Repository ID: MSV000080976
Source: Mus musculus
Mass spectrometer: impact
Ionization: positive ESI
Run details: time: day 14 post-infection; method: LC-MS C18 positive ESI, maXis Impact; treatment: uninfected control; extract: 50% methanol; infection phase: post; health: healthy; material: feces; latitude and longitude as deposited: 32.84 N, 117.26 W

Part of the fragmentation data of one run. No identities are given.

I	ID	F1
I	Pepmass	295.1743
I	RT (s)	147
mz	RelativeIntensity
84.084	15.6
86.100	100.0
120.082	8.0
123.048	10.6
129.107	9.3
130.089	12.3
136.077	38.3
147.115	8.9
165.057	19.7
182.083	8.5

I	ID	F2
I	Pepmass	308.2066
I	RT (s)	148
mz	RelativeIntensity
84.085	10.1
110.075	19.5
137.110	100.0
138.112	10.8
156.080	12.2
220.183	13.7
221.166	41.7
262.193	15.2
264.209	77.4
266.188	39.7

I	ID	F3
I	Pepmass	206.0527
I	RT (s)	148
mz	RelativeIntensity
84.085	3.5
103.056	3.0
104.052	5.7
105.037	3.1
120.085	6.9
132.048	81.3
133.052	5.7
160.042	21.9
178.052	100.0
179.056	5.0

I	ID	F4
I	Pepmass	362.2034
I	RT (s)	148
mz	RelativeIntensity
84.049	22.4
86.101	26.7
102.058	29.7
140.073	77.3
158.083	18.0
168.068	21.3
185.095	22.6
197.131	43.3
203.105	100.0
243.137	33.2

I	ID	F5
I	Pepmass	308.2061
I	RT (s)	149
mz	RelativeIntensity
110.075	9.8
137.110	100.0
138.112	8.7
220.183	13.2
221.167	43.6
222.199	8.4
262.193	18.1
264.209	68.0
265.212	11.5
266.188	33.1

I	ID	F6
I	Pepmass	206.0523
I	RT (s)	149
mz	RelativeIntensity
84.084	8.3
103.059	8.6
104.056	5.2
105.039	4.0
120.085	15.3
132.048	74.3
133.051	5.2
160.042	23.8
178.052	100.0
179.056	3.6

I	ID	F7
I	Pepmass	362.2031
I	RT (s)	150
mz	RelativeIntensity
84.049	27.5
86.100	33.3
102.057	34.3
136.078	21.7
140.074	86.5
158.084	21.0
168.069	18.4
185.094	33.2
203.106	100.0
243.137	36.1

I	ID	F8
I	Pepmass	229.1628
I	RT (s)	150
mz	RelativeIntensity
70.070	35.2
72.086	18.1
86.100	49.0
116.074	100.0
117.078	4.5
121.069	2.3
123.047	3.6
149.062	4.7

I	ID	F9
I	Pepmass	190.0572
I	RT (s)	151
mz	RelativeIntensity
115.059	6.6
116.053	33.3
128.052	3.7
140.052	3.5
142.068	6.0
144.048	23.0
146.063	4.6
162.057	100.0
163.060	8.8
170.060	5.9

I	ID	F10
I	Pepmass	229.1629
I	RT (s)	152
mz	RelativeIntensity
70.069	28.7
72.084	6.2
84.085	3.8
86.100	41.9
87.104	2.3
110.071	2.5
116.074	100.0
117.075	3.3
210.077	3.5

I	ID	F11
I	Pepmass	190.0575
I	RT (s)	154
mz	RelativeIntensity
89.043	8.3
115.057	3.3
116.053	20.7
142.071	2.9
144.048	17.0
146.061	3.7
149.074	2.8
162.058	100.0
163.061	3.1
170.064	4.3

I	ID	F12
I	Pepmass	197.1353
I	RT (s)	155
mz	RelativeIntensity
84.085	19.8
108.047	14.3
122.009	24.4
122.993	18.9
134.099	27.9
136.041	30.0
150.004	100.0
151.006	15.3
168.016	14.6
177.997	23.3

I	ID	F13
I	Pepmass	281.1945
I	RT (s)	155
mz	RelativeIntensity
84.085	9.6
86.101	31.5
120.083	5.0
129.105	5.7
136.078	5.7
137.063	100.0
138.065	9.9
175.123	7.4
193.137	6.0
264.164	6.6

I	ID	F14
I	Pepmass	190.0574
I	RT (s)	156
mz	RelativeIntensity
89.043	7.9
115.058	3.2
116.053	23.2
117.056	3.2
142.068	2.9
144.047	27.3
146.064	2.6
162.058	100.0
163.059	4.4

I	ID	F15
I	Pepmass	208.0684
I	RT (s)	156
mz	RelativeIntensity
116.053	10.3
134.063	16.0
144.048	24.0
148.042	4.7
162.058	100.0
163.061	5.9

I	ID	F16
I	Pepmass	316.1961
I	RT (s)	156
mz	RelativeIntensity
70.070	55.4
84.085	31.6
86.099	27.8
110.074	27.3
116.074	22.0
130.090	23.0
157.101	43.7
159.096	27.4
175.123	26.0
229.156	100.0

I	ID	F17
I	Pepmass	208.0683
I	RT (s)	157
mz	RelativeIntensity
92.053	2.1
116.053	13.0
134.063	16.7
144.048	25.3
148.042	7.9
162.058	100.0
163.061	6.7

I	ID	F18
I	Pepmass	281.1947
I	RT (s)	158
mz	RelativeIntensity
86.101	17.2
137.063	100.0
138.066	7.1
162.059	6.4
175.123	2.2
179.074	3.7
181.052	2.3
193.135	3.6
264.162	5.7

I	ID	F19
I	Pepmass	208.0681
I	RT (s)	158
mz	RelativeIntensity
92.054	2.5
116.053	14.6
134.063	17.7
144.048	27.9
145.051	2.0
148.042	8.8
162.058	100.0
163.061	6.6

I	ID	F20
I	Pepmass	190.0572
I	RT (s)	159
mz	RelativeIntensity
89.043	9.4
92.053	9.2
107.052	4.8
116.053	56.4
134.063	40.2
144.048	59.0
145.050	6.0
148.042	15.5
162.058	100.0
163.060	4.8

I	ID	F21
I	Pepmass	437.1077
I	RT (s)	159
mz	RelativeIntensity
162.058	28.1
163.061	3.0
190.053	5.0
208.063	6.8
230.045	100.0
231.048	11.1
246.009	3.3
264.020	6.8
282.031	13.8
283.034	2.4

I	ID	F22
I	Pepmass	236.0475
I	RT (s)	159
mz	RelativeIntensity
116.053	16.4
133.055	13.7
134.064	12.6
144.047	23.2
148.044	9.0
161.050	26.0
162.058	100.0
178.052	11.8
202.021	9.3
220.030	11.5

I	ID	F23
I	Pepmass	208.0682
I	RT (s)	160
mz	RelativeIntensity
92.053	2.7
116.053	13.8
134.063	17.0
144.048	27.1
148.042	8.6
162.058	100.0
163.061	6.3

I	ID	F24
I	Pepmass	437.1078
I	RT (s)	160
mz	RelativeIntensity
162.058	29.8
163.061	3.6
190.053	3.9
208.063	6.8
230.045	100.0
231.048	12.7
246.009	2.7
264.020	6.7
282.030	14.6
283.034	2.1

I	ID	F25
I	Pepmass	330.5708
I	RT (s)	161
mz	RelativeIntensity
162.058	100.0
163.061	8.9
202.020	7.3
210.045	9.0
220.031	8.4
238.041	10.8
256.052	11.7
264.021	19.4
282.030	34.1
300.040	7.1

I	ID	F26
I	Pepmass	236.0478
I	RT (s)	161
mz	RelativeIntensity
116.052	15.2
134.063	23.9
144.046	24.4
145.054	8.4
161.049	12.2
162.058	100.0
163.061	12.4
192.037	9.7
228.060	9.3
233.990	9.3

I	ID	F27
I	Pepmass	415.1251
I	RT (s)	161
mz	RelativeIntensity
162.058	100.0
163.061	10.4
190.052	22.5
191.056	2.6
208.063	40.3
209.066	4.8

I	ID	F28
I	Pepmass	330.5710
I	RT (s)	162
mz	RelativeIntensity
162.058	100.0
163.062	10.1
202.021	8.4
210.047	7.9
220.031	7.8
238.041	11.9
254.036	7.3
256.052	12.0
264.020	16.1
282.031	33.4

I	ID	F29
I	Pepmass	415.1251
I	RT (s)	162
mz	RelativeIntensity
162.058	100.0
163.061	10.3
190.053	22.8
191.056	2.7
208.063	38.7
209.066	4.3

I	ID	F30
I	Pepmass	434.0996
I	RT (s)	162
mz	RelativeIntensity
162.058	47.0
163.061	5.4
190.053	11.0
208.063	14.6
230.045	100.0
231.047	4.6
246.010	3.2
264.021	9.7
282.031	21.9
300.041	3.6

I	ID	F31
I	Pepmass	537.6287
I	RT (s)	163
mz	RelativeIntensity
162.058	100.0
163.062	9.9
190.053	34.5
208.063	51.7
246.009	8.1
264.020	21.6
282.030	46.5
453.062	69.2
454.066	16.6
471.073	24.0

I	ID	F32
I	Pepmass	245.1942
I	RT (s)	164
mz	RelativeIntensity
85.032	7.8
86.100	46.9
144.047	14.4
162.058	100.0
192.037	9.0
202.021	9.6
210.047	16.7
220.032	15.6
228.057	9.3
238.041	20.1

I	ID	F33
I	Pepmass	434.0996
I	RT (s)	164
mz	RelativeIntensity
162.058	65.3
163.061	6.6
190.053	15.2
208.063	17.7
230.045	100.0
231.048	5.9
246.010	5.4
264.019	14.5
282.030	31.7
300.041	5.0

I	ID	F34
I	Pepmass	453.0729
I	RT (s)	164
mz	RelativeIntensity
86.101	73.1
110.075	26.9
132.105	10.9
162.058	38.2
208.066	17.2
225.101	11.0
245.188	100.0
246.187	14.6
264.019	19.0
282.031	45.7

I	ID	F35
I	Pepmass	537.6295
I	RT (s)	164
mz	RelativeIntensity
162.058	100.0
163.062	12.5
190.052	36.5
208.063	61.0
264.020	17.0
282.030	46.9
328.038	11.2
453.062	53.5
454.066	11.1
471.071	17.9

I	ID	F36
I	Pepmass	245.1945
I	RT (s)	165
mz	RelativeIntensity
69.074	9.8
86.101	100.0
87.103	6.6
134.063	6.3
144.048	8.2
155.121	6.3
162.058	46.6
210.046	9.3
220.030	9.6
238.040	8.2

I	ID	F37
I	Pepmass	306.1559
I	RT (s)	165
mz	RelativeIntensity
86.101	20.8
110.074	26.9
120.084	17.8
144.083	19.0
146.063	62.6
159.095	23.2
175.121	19.0
188.073	100.0
198.024	18.2
244.029	55.0

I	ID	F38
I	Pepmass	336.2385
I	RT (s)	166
mz	RelativeIntensity
84.086	23.7
100.080	100.0
107.052	38.9
110.075	24.1
136.079	32.9
171.151	30.9
188.178	27.2
206.120	32.9
220.135	36.0
319.204	27.3

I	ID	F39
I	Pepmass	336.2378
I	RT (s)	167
mz	RelativeIntensity
100.079	100.0
107.053	40.8
110.075	38.8
120.085	25.0
136.079	25.0
147.058	38.8
171.151	27.5
188.179	23.5
206.120	35.2
220.135	35.5

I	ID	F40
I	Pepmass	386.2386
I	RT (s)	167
mz	RelativeIntensity
86.100	10.2
95.065	10.0
110.075	100.0
136.078	8.5
156.080	55.3
162.057	9.2
338.210	8.5
340.225	66.8
341.224	13.2
342.241	8.3

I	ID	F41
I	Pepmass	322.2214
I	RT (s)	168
mz	RelativeIntensity
110.075	16.1
151.126	100.0
206.120	19.6
234.199	22.7
235.183	46.0
276.208	27.3
278.133	32.4
278.225	88.6
280.169	22.6
280.205	39.0

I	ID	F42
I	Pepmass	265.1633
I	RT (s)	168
mz	RelativeIntensity
72.085	30.1
116.074	10.0
117.035	9.5
120.084	100.0
121.087	11.5
145.032	44.4
149.063	13.2
162.059	10.8
166.089	17.6
177.057	68.1

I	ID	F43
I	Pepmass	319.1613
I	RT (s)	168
mz	RelativeIntensity
151.126	22.8
231.079	32.2
233.141	10.0
259.121	34.9
277.131	100.0
278.133	11.2
278.225	19.3
280.205	10.9
284.114	16.7
302.126	39.4

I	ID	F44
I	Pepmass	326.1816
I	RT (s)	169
mz	RelativeIntensity
70.070	7.4
84.085	9.4
86.100	8.9
110.074	26.0
116.073	8.1
120.084	11.8
136.078	10.5
262.157	13.0
280.167	100.0
281.169	11.9

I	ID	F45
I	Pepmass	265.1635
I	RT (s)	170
mz	RelativeIntensity
72.085	31.5
103.058	9.4
116.074	13.5
117.037	9.5
120.084	100.0
121.086	7.7
145.031	28.7
149.063	7.4
166.089	9.6
177.058	32.5

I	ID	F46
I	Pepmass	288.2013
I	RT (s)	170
mz	RelativeIntensity
70.069	26.0
72.086	27.3
84.084	33.0
86.101	82.6
110.074	23.5
116.073	43.7
120.084	34.0
129.105	55.6
143.121	100.0
147.115	24.7

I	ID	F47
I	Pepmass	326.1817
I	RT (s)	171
mz	RelativeIntensity
70.069	28.9
84.085	36.0
86.100	31.5
110.075	39.3
116.073	35.1
120.084	40.0
130.089	31.4
136.080	26.8
185.167	19.9
280.167	100.0

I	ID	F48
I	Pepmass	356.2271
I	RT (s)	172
mz	RelativeIntensity
86.102	18.9
110.075	100.0
156.080	73.2
182.131	20.4
183.115	23.4
196.145	17.6
197.128	17.3
214.157	15.8
310.213	46.0
354.199	17.4

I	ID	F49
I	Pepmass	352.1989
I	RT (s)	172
mz	RelativeIntensity
84.084	21.5
86.100	100.0
110.075	39.7
129.106	18.3
136.079	54.0
143.121	52.6
147.116	21.0
165.057	29.9
173.131	30.0
182.084	31.4

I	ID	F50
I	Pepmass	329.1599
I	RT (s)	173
mz	RelativeIntensity
70.070	4.8
86.100	8.1
103.058	9.1
110.074	6.3
116.074	4.4
120.084	100.0
121.087	9.8
136.079	12.6
165.058	5.8
173.131	10.3

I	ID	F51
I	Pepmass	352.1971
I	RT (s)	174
mz	RelativeIntensity
86.100	100.0
110.076	29.2
129.106	29.1
136.079	74.5
143.121	42.5
165.057	38.0
182.084	47.4
193.100	18.3
239.102	20.5
248.140	30.0

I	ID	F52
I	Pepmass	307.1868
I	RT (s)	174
mz	RelativeIntensity
70.070	75.2
86.101	24.8
110.075	34.5
112.090	69.2
130.069	27.9
170.099	100.0
175.123	32.7
203.036	27.3
243.115	26.5
264.211	30.2

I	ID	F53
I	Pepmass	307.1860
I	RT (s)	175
mz	RelativeIntensity
70.070	95.6
84.085	16.1
86.101	28.0
110.074	30.3
112.090	100.0
137.063	40.4
156.083	25.5
170.100	69.5
203.036	25.1
221.049	22.7

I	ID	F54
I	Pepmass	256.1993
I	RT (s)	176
mz	RelativeIntensity
84.084	5.6
94.069	4.8
96.084	7.5
108.085	6.6
110.075	4.4
124.115	4.9
220.172	70.5
221.176	8.4
238.182	100.0
239.186	12.5

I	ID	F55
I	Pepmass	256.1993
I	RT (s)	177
mz	RelativeIntensity
94.069	4.1
96.085	4.3
108.084	5.9
122.101	3.5
124.114	3.0
192.176	4.7
220.173	58.9
221.176	6.5
238.182	100.0
239.186	11.3

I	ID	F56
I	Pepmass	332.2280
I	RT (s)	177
mz	RelativeIntensity
72.086	9.7
101.075	11.8
105.061	19.5
128.110	20.6
129.108	10.2
132.048	92.9
173.131	100.0
216.115	10.9
244.111	32.5
330.123	43.2

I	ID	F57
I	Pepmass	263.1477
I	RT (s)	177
mz	RelativeIntensity
70.070	4.9
72.086	2.7
84.085	2.6
86.101	2.3
103.058	10.2
110.075	3.7
116.074	26.1
120.084	100.0
121.088	7.8
184.135	2.2

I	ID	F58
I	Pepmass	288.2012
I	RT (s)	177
mz	RelativeIntensity
72.086	30.3
86.100	20.7
129.105	100.0
132.105	6.9
143.121	7.9
157.099	6.2
168.083	4.8
170.098	17.0
180.085	4.8
216.104	4.8

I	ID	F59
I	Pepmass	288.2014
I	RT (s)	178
mz	RelativeIntensity
72.086	45.0
86.100	27.2
120.084	8.7
129.105	100.0
132.105	8.8
143.122	13.2
170.099	47.3
180.085	8.4
210.093	10.5
216.104	15.9

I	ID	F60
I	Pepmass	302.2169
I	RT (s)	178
mz	RelativeIntensity
72.085	61.9
84.086	15.4
86.101	44.9
110.074	22.9
132.105	16.2
143.121	100.0
156.079	15.1
195.094	75.5
196.098	14.1
285.123	24.8

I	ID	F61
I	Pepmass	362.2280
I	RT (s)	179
mz	RelativeIntensity
85.032	52.1
95.089	67.4
109.105	22.8
137.099	73.7
139.078	28.4
144.104	19.0
155.110	22.3
165.094	100.0
183.105	22.3
239.130	67.3

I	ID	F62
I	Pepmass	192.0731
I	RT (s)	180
mz	RelativeIntensity
91.057	2.2
118.069	6.4
128.053	49.5
129.053	3.5
132.048	8.9
146.063	100.0
147.067	6.7
149.110	5.3

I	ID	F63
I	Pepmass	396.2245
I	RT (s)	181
mz	RelativeIntensity
86.100	93.5
110.074	39.8
120.084	43.5
136.079	63.0
142.126	29.2
182.083	43.1
187.147	100.0
283.134	26.2
334.177	31.7
352.189	42.4

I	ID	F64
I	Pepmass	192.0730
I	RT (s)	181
mz	RelativeIntensity
91.057	2.7
118.069	7.4
128.052	56.7
129.053	4.4
132.048	9.4
146.063	100.0
147.066	5.9
149.110	2.1

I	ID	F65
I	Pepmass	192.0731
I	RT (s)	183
mz	RelativeIntensity
91.058	2.1
118.068	5.4
128.052	49.0
129.052	4.4
132.047	16.9
146.063	100.0
147.066	7.3

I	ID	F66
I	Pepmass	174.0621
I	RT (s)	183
mz	RelativeIntensity
91.059	7.0
104.053	8.8
105.049	2.5
117.061	3.6
118.069	9.1
128.053	100.0
129.051	12.8
132.048	38.9
146.063	82.8
147.067	6.5

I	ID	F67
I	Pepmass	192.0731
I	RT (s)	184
mz	RelativeIntensity
91.058	2.6
118.069	5.4
128.053	52.6
129.053	4.8
132.048	19.9
146.063	100.0
147.066	6.4

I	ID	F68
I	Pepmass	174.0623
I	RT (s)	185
mz	RelativeIntensity
91.057	8.8
104.053	9.3
105.048	4.1
117.061	6.0
118.068	7.8
128.053	100.0
129.050	14.8
132.048	38.3
146.063	79.6
147.066	5.4

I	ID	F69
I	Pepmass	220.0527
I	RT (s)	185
mz	RelativeIntensity
91.059	9.6
128.052	41.8
129.057	9.5
132.048	33.4
146.063	100.0
147.068	16.4
174.054	9.6
184.008	10.1
202.001	10.1
202.020	25.8

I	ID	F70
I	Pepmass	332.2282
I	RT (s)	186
mz	RelativeIntensity
72.086	80.3
74.065	52.6
86.101	85.0
127.089	29.0
128.111	79.2
132.105	96.6
173.132	82.7
187.146	53.3
201.125	29.1
233.151	100.0

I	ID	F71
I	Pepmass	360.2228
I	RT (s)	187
mz	RelativeIntensity
72.085	45.3
84.048	16.7
86.101	57.7
102.059	51.3
120.085	20.9
132.106	66.4
197.131	78.2
201.126	78.4
229.120	16.7
243.136	100.0

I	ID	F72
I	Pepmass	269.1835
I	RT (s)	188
mz	RelativeIntensity
93.074	54.3
105.073	79.0
107.089	75.0
119.088	48.8
121.105	48.5
133.104	100.0
147.120	60.9
149.100	49.5
173.135	54.4
179.108	55.8

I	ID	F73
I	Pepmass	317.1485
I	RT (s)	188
mz	RelativeIntensity
86.100	10.4
110.075	12.5
120.084	13.7
123.047	85.8
137.062	12.7
149.062	38.3
161.062	8.9
163.078	25.6
175.078	100.0
176.083	12.4

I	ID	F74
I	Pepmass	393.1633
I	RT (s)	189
mz	RelativeIntensity
86.101	24.7
120.084	14.3
136.079	18.6
166.065	15.6
185.167	16.8
216.090	100.0
217.092	15.5
240.090	42.4
279.136	22.0
300.112	50.4

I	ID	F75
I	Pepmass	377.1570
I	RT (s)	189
mz	RelativeIntensity
120.085	3.0
172.090	17.6
198.069	4.7
200.084	5.7
216.080	10.8
243.090	100.0
244.093	13.7
359.136	5.4

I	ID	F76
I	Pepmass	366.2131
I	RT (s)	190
mz	RelativeIntensity
110.075	24.7
120.084	20.9
128.111	22.7
129.105	16.8
132.084	15.5
136.079	90.9
144.084	17.1
159.095	70.0
170.063	14.7
173.131	100.0

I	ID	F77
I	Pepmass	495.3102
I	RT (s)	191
mz	RelativeIntensity
112.115	24.2
129.142	16.0
155.121	35.7
225.094	26.9
350.178	18.0
421.214	35.8
452.256	31.7
466.272	100.0
467.274	36.8
478.272	43.8

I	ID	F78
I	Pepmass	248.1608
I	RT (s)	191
mz	RelativeIntensity
84.085	11.9
91.058	9.8
112.115	21.5
113.075	12.8
120.061	9.1
131.053	9.9
155.121	56.1
210.070	15.4
225.094	100.0
226.096	15.0

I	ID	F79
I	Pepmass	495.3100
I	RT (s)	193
mz	RelativeIntensity
112.115	26.1
129.141	16.0
155.121	39.4
225.093	26.9
350.176	18.9
421.214	38.6
452.255	31.1
466.271	100.0
467.273	34.8
478.271	48.2

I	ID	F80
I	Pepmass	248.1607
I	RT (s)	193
mz	RelativeIntensity
84.085	16.1
91.059	10.9
107.053	12.9
112.115	25.5
113.074	12.2
131.052	12.1
155.121	60.8
210.069	15.4
225.093	100.0
226.096	16.4

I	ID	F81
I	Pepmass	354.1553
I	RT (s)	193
mz	RelativeIntensity
84.084	31.6
120.083	45.8
130.068	56.3
136.078	30.4
150.058	100.0
152.074	76.6
159.095	30.4
163.089	48.4
249.103	32.5
281.129	29.7

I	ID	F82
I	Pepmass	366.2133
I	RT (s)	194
mz	RelativeIntensity
72.086	26.1
107.053	21.1
110.074	33.5
120.084	64.5
128.110	100.0
136.078	52.4
159.095	46.2
166.089	78.6
173.131	43.9
267.135	44.1

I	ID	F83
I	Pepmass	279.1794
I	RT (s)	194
mz	RelativeIntensity
69.075	6.0
86.100	100.0
87.103	5.4
103.058	3.0
107.052	2.3
120.084	52.4
121.087	4.3
163.076	2.9
166.089	11.2
191.072	7.4

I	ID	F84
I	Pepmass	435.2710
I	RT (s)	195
mz	RelativeIntensity
70.069	29.3
86.100	90.0
129.105	37.1
185.167	100.0
199.111	68.0
204.137	62.0
227.104	82.0
301.151	33.0
318.179	46.6
329.185	40.8

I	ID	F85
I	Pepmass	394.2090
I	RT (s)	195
mz	RelativeIntensity
72.086	40.2
86.101	37.1
110.074	25.6
120.084	100.0
136.079	44.1
166.089	63.7
201.125	71.4
229.154	32.4
231.115	38.2
277.120	30.5

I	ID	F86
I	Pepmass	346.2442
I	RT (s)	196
mz	RelativeIntensity
86.101	33.3
101.074	13.1
110.075	6.5
120.084	6.3
142.126	21.0
143.120	7.0
169.135	4.3
187.147	100.0
188.150	7.4
215.144	4.4

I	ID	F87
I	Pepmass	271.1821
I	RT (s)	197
mz	RelativeIntensity
84.085	13.8
107.053	100.0
112.115	35.7
113.074	13.0
135.047	16.8
150.071	50.2
155.121	52.4
163.079	19.5
165.094	23.9
191.073	32.9

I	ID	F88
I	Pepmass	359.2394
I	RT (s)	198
mz	RelativeIntensity
86.101	80.5
132.105	23.5
138.095	14.8
141.105	56.0
155.121	85.7
166.088	15.0
183.115	43.0
188.072	14.3
200.142	100.0
212.094	13.4

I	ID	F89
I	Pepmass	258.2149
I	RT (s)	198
mz	RelativeIntensity
95.090	4.2
121.105	2.5
222.188	40.3
223.191	4.5
240.198	100.0
241.201	13.3

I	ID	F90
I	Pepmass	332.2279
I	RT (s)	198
mz	RelativeIntensity
72.086	5.8
84.085	7.4
86.101	54.4
87.060	3.9
110.074	6.8
120.086	4.2
128.110	15.0
160.091	4.6
173.131	100.0
174.136	7.2

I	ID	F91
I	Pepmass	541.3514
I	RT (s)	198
mz	RelativeIntensity
112.115	10.2
129.141	20.1
155.121	9.5
191.073	100.0
192.077	11.2
248.130	15.7
303.172	9.3
319.205	11.9
362.245	12.3
377.257	45.2

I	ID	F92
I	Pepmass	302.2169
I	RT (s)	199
mz	RelativeIntensity
86.101	100.0
87.104	3.9
120.085	4.1
130.068	3.0
132.105	14.6
143.121	84.5
144.123	4.1
171.116	6.9
189.125	7.1
218.155	3.7

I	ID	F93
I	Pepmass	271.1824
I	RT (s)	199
mz	RelativeIntensity
84.085	19.0
107.053	100.0
112.115	38.0
113.074	12.2
135.048	14.0
150.071	53.9
155.121	54.0
163.078	21.8
165.094	20.4
191.074	40.1

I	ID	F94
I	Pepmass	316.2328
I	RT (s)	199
mz	RelativeIntensity
86.100	100.0
110.075	7.8
120.084	11.5
146.064	9.9
157.137	69.7
159.096	7.4
188.074	41.4
269.108	12.3
287.118	11.4
305.131	7.9

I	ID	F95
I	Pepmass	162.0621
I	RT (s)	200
mz	RelativeIntensity
89.043	16.2
92.053	2.8
105.048	2.0
116.053	44.2
117.056	2.9
120.048	5.0
134.064	2.5
144.048	22.7
145.052	1.8
162.059	100.0

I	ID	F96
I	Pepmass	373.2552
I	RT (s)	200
mz	RelativeIntensity
84.049	27.5
86.101	71.7
129.069	30.5
132.106	27.6
169.136	20.7
196.147	99.6
197.132	100.0
214.158	46.7
224.143	25.8
242.153	20.6

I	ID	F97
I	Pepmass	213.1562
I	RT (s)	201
mz	RelativeIntensity
79.058	16.0
91.058	10.5
93.074	34.3
105.048	4.4
105.074	5.7
107.089	19.1
133.104	14.7
135.120	100.0
136.124	7.7
149.135	5.8

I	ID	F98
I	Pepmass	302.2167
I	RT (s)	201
mz	RelativeIntensity
86.100	100.0
102.095	12.1
107.053	32.9
110.075	16.0
120.083	12.3
132.105	16.9
143.122	84.3
202.111	21.2
216.126	14.2
218.156	23.7

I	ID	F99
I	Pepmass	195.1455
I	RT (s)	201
mz	RelativeIntensity
79.059	16.9
91.058	17.7
93.074	28.9
97.069	8.2
105.049	7.9
105.074	10.5
107.089	18.0
133.104	14.3
135.047	10.2
135.120	100.0

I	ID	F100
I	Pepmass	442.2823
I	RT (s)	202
mz	RelativeIntensity
72.085	4.7
107.053	10.3
205.136	17.8
206.120	100.0
207.123	13.9
220.136	7.6
276.209	13.0
277.194	16.8
294.220	11.6
425.246	9.1
